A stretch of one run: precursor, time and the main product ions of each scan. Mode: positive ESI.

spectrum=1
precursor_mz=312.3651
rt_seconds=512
|MZ|Rel. Int. %|
|---|---|
|142.900|3|
|149.023|11|
|283.342|10|
|312.363|100|

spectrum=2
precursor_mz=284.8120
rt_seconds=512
|MZ|Rel. Int. %|
|---|---|
|181.079|56|
|190.091|23|
|216.927|41|
|240.917|53|
|251.901|100|
|252.059|8|
|256.888|39|
|257.891|35|
|267.248|12|
|279.907|78|
|283.163|25|
|283.285|51|

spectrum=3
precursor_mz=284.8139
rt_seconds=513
|MZ|Rel. Int. %|
|---|---|
|116.070|40|
|200.927|47|
|202.857|46|
|215.890|58|
|228.899|42|
|230.891|49|
|233.900|31|
|261.892|34|
|263.897|100|
|268.225|31|
|279.900|55|
|281.689|19|
|283.175|53|

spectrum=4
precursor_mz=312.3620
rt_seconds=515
|MZ|Rel. Int. %|
|---|---|
|162.906|8|
|227.972|9|
|300.888|11|
|312.363|100|

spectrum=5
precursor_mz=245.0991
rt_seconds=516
|MZ|Rel. Int. %|
|---|---|
|148.047|23|
|162.101|18|
|184.889|7|
|187.100|17|
|188.091|19|
|245.102|100|

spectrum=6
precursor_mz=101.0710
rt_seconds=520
|MZ|Rel. Int. %|
|---|---|
|101.072|100|

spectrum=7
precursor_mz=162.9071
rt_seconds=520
|MZ|Rel. Int. %|
|---|---|
|97.075|82|
|98.960|100|

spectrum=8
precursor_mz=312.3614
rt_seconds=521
|MZ|Rel. Int. %|
|---|---|
|132.104|7|
|162.902|6|
|167.064|11|
|174.949|10|
|251.122|9|
|312.363|100|

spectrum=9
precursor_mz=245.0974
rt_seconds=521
|MZ|Rel. Int. %|
|---|---|
|124.092|20|
|135.095|9|
|161.084|11|
|199.129|17|
|229.133|4|
|245.099|100|

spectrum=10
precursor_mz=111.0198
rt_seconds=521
|MZ|Rel. Int. %|
|---|---|
|108.519|100|

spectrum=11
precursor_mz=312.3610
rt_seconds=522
|MZ|Rel. Int. %|
|---|---|
|135.973|15|
|170.966|15|
|178.068|3|
|189.025|11|
|295.866|11|
|310.310|12|
|312.363|100|

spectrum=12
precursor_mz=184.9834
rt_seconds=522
|MZ|Rel. Int. %|
|---|---|
|82.247|5|
|107.075|38|
|161.969|100|

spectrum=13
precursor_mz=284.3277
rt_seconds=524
|MZ|Rel. Int. %|
|---|---|
|80.948|18|
|133.100|22|
|161.085|5|
|170.091|20|
|218.884|12|
|261.887|10|
|284.331|100|

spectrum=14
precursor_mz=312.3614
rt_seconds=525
|MZ|Rel. Int. %|
|---|---|
|109.102|8|
|125.100|7|
|151.153|7|
|160.080|8|
|231.896|3|
|310.234|7|
|310.307|8|
|312.362|100|

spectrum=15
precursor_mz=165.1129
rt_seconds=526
|MZ|Rel. Int. %|
|---|---|
|124.084|100|
|125.073|63|
|146.059|54|

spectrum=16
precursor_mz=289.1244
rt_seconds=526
|MZ|Rel. Int. %|
|---|---|
|184.894|20|
|211.261|3|
|221.010|16|
|240.932|19|
|241.916|12|
|289.127|100|

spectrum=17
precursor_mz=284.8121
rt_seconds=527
|MZ|Rel. Int. %|
|---|---|
|115.041|63|
|218.937|24|
|240.918|100|
|240.945|32|
|242.145|30|
|248.053|56|
|250.901|32|
|279.908|70|
|284.814|62|

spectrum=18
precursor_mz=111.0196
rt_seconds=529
|MZ|Rel. Int. %|
|---|---|
|110.072|52|
|111.066|100|

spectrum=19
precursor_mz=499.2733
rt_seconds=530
|MZ|Rel. Int. %|
|---|---|
|278.889|16|
|284.816|39|
|320.851|12|
|330.120|28|
|333.204|15|
|352.822|14|
|359.364|20|
|378.321|14|
|384.806|13|
|390.824|12|
|413.350|11|
|439.151|24|
|459.939|20|
|480.780|26|
|483.009|6|
|497.366|12|
|499.274|100|

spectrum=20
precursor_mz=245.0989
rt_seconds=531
|MZ|Rel. Int. %|
|---|---|
|124.086|3|
|146.911|10|
|245.099|100|

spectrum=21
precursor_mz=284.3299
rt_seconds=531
|MZ|Rel. Int. %|
|---|---|
|137.061|15|
|240.915|19|
|284.332|100|

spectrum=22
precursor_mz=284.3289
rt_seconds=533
|MZ|Rel. Int. %|
|---|---|
|80.952|9|
|216.922|8|
|240.229|6|
|240.917|24|
|251.201|5|
|279.917|7|
|284.328|100|

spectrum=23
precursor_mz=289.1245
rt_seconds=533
|MZ|Rel. Int. %|
|---|---|
|289.133|100|
|289.168|64|

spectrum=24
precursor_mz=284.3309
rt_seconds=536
|MZ|Rel. Int. %|
|---|---|
|80.947|8|
|158.946|11|
|261.887|7|
|262.987|2|
|279.901|6|
|282.271|9|
|284.330|100|

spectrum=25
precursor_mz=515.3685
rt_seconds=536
|MZ|Rel. Int. %|
|---|---|
|162.906|7|
|175.940|11|
|243.939|10|
|262.869|9|
|277.147|9|
|284.686|6|
|297.129|5|
|303.854|3|
|346.985|6|
|364.818|5|
|366.793|3|
|412.141|7|
|420.806|3|
|420.857|9|
|428.831|7|
|440.785|1|
|449.056|7|
|468.938|7|
|480.749|6|
|513.406|10|
|515.372|100|

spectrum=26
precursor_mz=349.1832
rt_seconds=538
|MZ|Rel. Int. %|
|---|---|
|133.088|10|
|211.081|5|
|278.904|9|
|289.121|6|
|300.885|6|
|303.966|5|
|347.203|6|
|349.184|100|

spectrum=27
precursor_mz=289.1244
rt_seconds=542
|MZ|Rel. Int. %|
|---|---|
|80.949|24|
|184.886|18|
|241.916|18|
|287.154|34|
|289.125|100|

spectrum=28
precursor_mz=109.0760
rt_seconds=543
|MZ|Rel. Int. %|
|---|---|
|109.075|100|
|109.104|27|

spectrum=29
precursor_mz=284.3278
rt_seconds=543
|MZ|Rel. Int. %|
|---|---|
|171.088|7|
|214.967|13|
|221.064|3|
|225.960|13|
|243.882|6|
|267.149|19|
|284.330|100|

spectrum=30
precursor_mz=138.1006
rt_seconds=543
|MZ|Rel. Int. %|
|---|---|
|110.068|78|
|118.960|100|

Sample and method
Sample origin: Homo sapiens
MS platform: maXis
This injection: clinical group: healthy; extract: ethanol-water 1:1; method: C18 reverse phase, ESI positive, maXis; material: facial skin swab
Dataset: Shiseido skin samples
